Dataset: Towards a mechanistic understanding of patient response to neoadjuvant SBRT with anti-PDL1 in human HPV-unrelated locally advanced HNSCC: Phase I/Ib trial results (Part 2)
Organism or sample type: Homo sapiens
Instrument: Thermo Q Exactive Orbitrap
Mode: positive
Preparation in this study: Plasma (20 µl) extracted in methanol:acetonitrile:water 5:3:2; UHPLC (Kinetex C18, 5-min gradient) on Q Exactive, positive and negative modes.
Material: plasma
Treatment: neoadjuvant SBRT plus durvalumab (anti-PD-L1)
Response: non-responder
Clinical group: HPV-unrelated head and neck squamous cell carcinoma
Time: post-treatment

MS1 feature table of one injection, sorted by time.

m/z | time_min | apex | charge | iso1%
80.988 | 0.61 | 1.5e5 | - | -
211.478 | 0.61 | 1.0e5 | - | -
72.081 | 0.61 | 8.5e4 | - | -
278.893 | 0.61 | 3.3e5 | - | -
177.996 | 0.61 | 3.2e5 | - | -
206.954 | 0.61 | 2.7e5 | - | -
284.937 | 0.61 | 2.2e5 | - | -
318.937 | 0.61 | 1.9e5 | - | -
182.902 | 0.61 | 1.2e5 | - | -
826.803 | 0.62 | 3.9e5 | - | -
114.558 | 0.62 | 3.7e5 | - | -
674.851 | 0.62 | 3.5e5 | - | -
606.864 | 0.62 | 3.4e5 | - | -
742.839 | 0.62 | 3.0e5 | - | -
205.957 | 0.62 | 2.6e5 | - | -
124.544 | 0.62 | 2.4e5 | - | -
894.791 | 0.62 | 2.1e5 | - | -
810.825 | 0.62 | 2.1e5 | - | -
346.880 | 0.62 | 2.1e5 | - | -
224.927 | 0.62 | 1.9e5 | - | -
321.034 | 0.62 | 1.9e5 | - | -
203.223 | 0.62 | 1.7e5 | - | -
146.165 | 0.62 | 1.5e5 | - | -
139.497 | 0.62 | 1.3e5 | - | -
306.894 | 0.62 | 1.2e5 | - | -
307.892 | 0.62 | 1.2e5 | - | -
612.881 | 0.62 | 4.6e5 | - | -
680.868 | 0.62 | 3.7e5 | - | -
261.961 | 0.62 | 3.5e5 | - | -
304.895 | 0.62 | 3.5e5 | - | -
130.492 | 0.62 | 3.3e5 | - | -
748.856 | 0.62 | 3.1e5 | - | -
968.795 | 0.62 | 2.8e5 | - | -
113.035 | 0.62 | 2.7e5 | - | -
173.078 | 0.62 | 2.4e5 | - | -
816.843 | 0.62 | 2.3e5 | - | -
292.914 | 0.62 | 2.3e5 | - | -
372.883 | 0.62 | 2.1e5 | - | -
440.870 | 0.62 | 1.9e5 | - | -
884.830 | 0.62 | 1.8e5 | - | -
594.865 | 0.62 | 1.6e5 | - | -
129.052 | 0.62 | 1.6e5 | - | -
157.083 | 0.62 | 1.4e5 | - | -
154.907 | 0.62 | 1.4e5 | - | -
109.978 | 0.62 | 1.4e5 | - | -
268.961 | 0.62 | 1.1e5 | - | -
83.021 | 0.62 | 1.0e5 | - | -
597.873 | 0.63 | 3.8e5 | - | -
835.828 | 0.63 | 3.3e5 | - | -
151.005 | 0.63 | 2.6e5 | - | -
903.817 | 0.63 | 1.9e5 | - | -
563.879 | 0.63 | 1.8e5 | - | -
734.350 | 0.63 | 1.6e5 | - | -
508.857 | 0.63 | 1.5e5 | - | -
576.844 | 0.63 | 9.8e4 | - | -
539.977 | 0.63 | 9.6e4 | - | -
952.817 | 0.63 | 8.0e4 | - | -
767.841 | 0.63 | 4.4e5 | - | -
669.371 | 0.63 | 3.9e5 | - | -
259.064 | 0.63 | 3.0e5 | - | -
463.026 | 0.63 | 2.8e5 | - | -
395.038 | 0.63 | 2.8e5 | - | -
531.013 | 0.63 | 2.6e5 | - | -
381.023 | 0.63 | 1.9e5 | - | -
532.894 | 0.63 | 1.8e5 | - | -
449.010 | 0.63 | 1.7e5 | - | -
666.988 | 0.63 | 1.3e5 | - | -
914.813 | 0.63 | 1.3e5 | - | -
110.071 | 0.63 | 1.1e5 | - | -
744.843 | 0.64 | 4.4e5 | - | -
786.824 | 0.64 | 4.4e5 | - | -
771.352 | 0.64 | 4.3e5 | - | -
854.811 | 0.64 | 3.7e5 | - | -
183.110 | 0.64 | 3.5e5 | - | -
635.377 | 0.64 | 3.5e5 | - | -
263.013 | 0.64 | 3.3e5 | - | -
839.339 | 0.64 | 3.3e5 | - | -
175.144 | 0.64 | 2.9e5 | - | -
336.015 | 0.64 | 2.9e5 | - | -
642.862 | 0.64 | 2.7e5 | - | -
608.867 | 0.64 | 2.6e5 | - | -
245.048 | 0.64 | 1.7e5 | - | -
268.027 | 0.64 | 1.4e5 | - | -
404.002 | 0.64 | 1.2e5 | - | -
474.939 | 0.64 | 1.1e5 | - | -
193.131 | 0.64 | 9.4e4 | - | -
205.092 | 0.64 | 3.3e5 | - | -
197.101 | 0.64 | 3.3e5 | - | -
189.134 | 0.64 | 2.9e5 | - | -
192.074 | 0.64 | 2.8e5 | - | -
105.042 | 0.64 | 2.8e5 | - | -
829.810 | 0.64 | 2.7e5 | - | -
214.056 | 0.64 | 2.7e5 | - | -
186.912 | 0.64 | 2.4e5 | - | -
306.976 | 0.64 | 1.7e5 | - | -
188.175 | 0.64 | 1.6e5 | - | -
320.034 | 0.64 | 1.1e5 | - | -
181.083 | 0.64 | 9.8e4 | - | -
120.003 | 0.65 | 4.3e5 | - | -
211.142 | 0.65 | 1.0e5 | - | -
